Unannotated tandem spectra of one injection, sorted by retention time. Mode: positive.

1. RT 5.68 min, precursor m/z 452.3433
341.170 : 0.04; 269.179 : 0.03; 268.175 : 0.16; 250.127 : 0.16; 140.080 : 0.11; 129.045 : 0.08; 128.042 : 1.00; 112.015 : 0.04; 111.013 : 0.65; 99.011 : 0.05

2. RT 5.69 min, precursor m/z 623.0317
623.031 : 1.00; 558.015 : 0.27; 540.004 : 0.83; 477.986 : 0.32; 475.989 : 0.16; 455.982 : 0.16; 415.968 : 0.10; 413.968 : 0.10; 393.964 : 0.16; 331.943 : 0.11

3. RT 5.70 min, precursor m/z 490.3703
490.370 : 1.00; 133.077 : 0.02; 132.074 : 0.24; 105.079 : 0.05; 104.075 : 0.74; 86.062 : 0.02

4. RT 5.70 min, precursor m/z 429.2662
429.266 : 1.00; 427.240 : 0.02; 397.238 : 0.02; 368.220 : 0.04; 367.215 : 0.08; 291.164 : 0.04; 290.159 : 0.18; 273.113 : 0.01; 272.112 : 0.04; 111.014 : 0.02

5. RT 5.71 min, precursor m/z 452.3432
359.180 : 0.17; 341.168 : 0.22; 268.176 : 0.17; 250.127 : 0.15; 140.081 : 0.14; 129.046 : 0.09; 128.042 : 1.00; 111.013 : 0.80; 105.039 : 0.07; 99.010 : 0.09

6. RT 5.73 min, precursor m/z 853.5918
853.591 : 1.00; 668.606 : 0.01; 667.602 : 0.01; 325.206 : 0.01

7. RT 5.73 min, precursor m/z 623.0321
623.032 : 1.00; 558.014 : 0.24; 541.004 : 0.09; 540.004 : 0.79; 477.985 : 0.28; 475.988 : 0.15; 455.984 : 0.13; 415.966 : 0.11; 413.971 : 0.10; 393.964 : 0.16

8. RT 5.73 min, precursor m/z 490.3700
490.371 : 1.00; 488.277 : 0.03; 433.244 : 0.03; 432.248 : 0.07; 341.173 : 0.04; 313.264 : 0.04; 132.074 : 0.18; 105.077 : 0.04; 104.075 : 0.59; 81.034 : 0.02

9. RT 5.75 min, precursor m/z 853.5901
853.592 : 1.00; 668.607 : 0.01; 667.608 : 0.01

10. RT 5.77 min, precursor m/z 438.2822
438.282 : 1.00; 436.280 : 0.01; 435.776 : 0.03; 435.276 : 0.02; 402.238 : 0.01; 189.106 : 0.01; 173.112 : 0.02; 170.093 : 0.01; 111.013 : 0.01; 105.038 : 0.01

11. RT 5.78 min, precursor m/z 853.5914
853.591 : 1.00; 667.602 : 0.01

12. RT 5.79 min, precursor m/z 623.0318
623.032 : 1.00; 558.015 : 0.29; 540.003 : 0.85; 477.986 : 0.31; 475.988 : 0.21; 455.982 : 0.12; 413.970 : 0.11; 393.962 : 0.19; 252.972 : 0.16; 154.985 : 0.15

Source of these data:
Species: Sarcophyton trocheliophorum
Acquired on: maXis
Study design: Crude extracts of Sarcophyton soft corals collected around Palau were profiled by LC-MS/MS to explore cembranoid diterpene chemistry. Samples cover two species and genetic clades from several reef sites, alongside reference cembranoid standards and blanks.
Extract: dichloromethane-methanol (1:1)
Setting: KB Channel
Latitude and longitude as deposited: 7.31 N, 134.52 E
Material: soft coral crude extract
Method: C18 reverse phase, ESI positive, maXis
Data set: Sarcophyton coral samples from Palau
Keywords: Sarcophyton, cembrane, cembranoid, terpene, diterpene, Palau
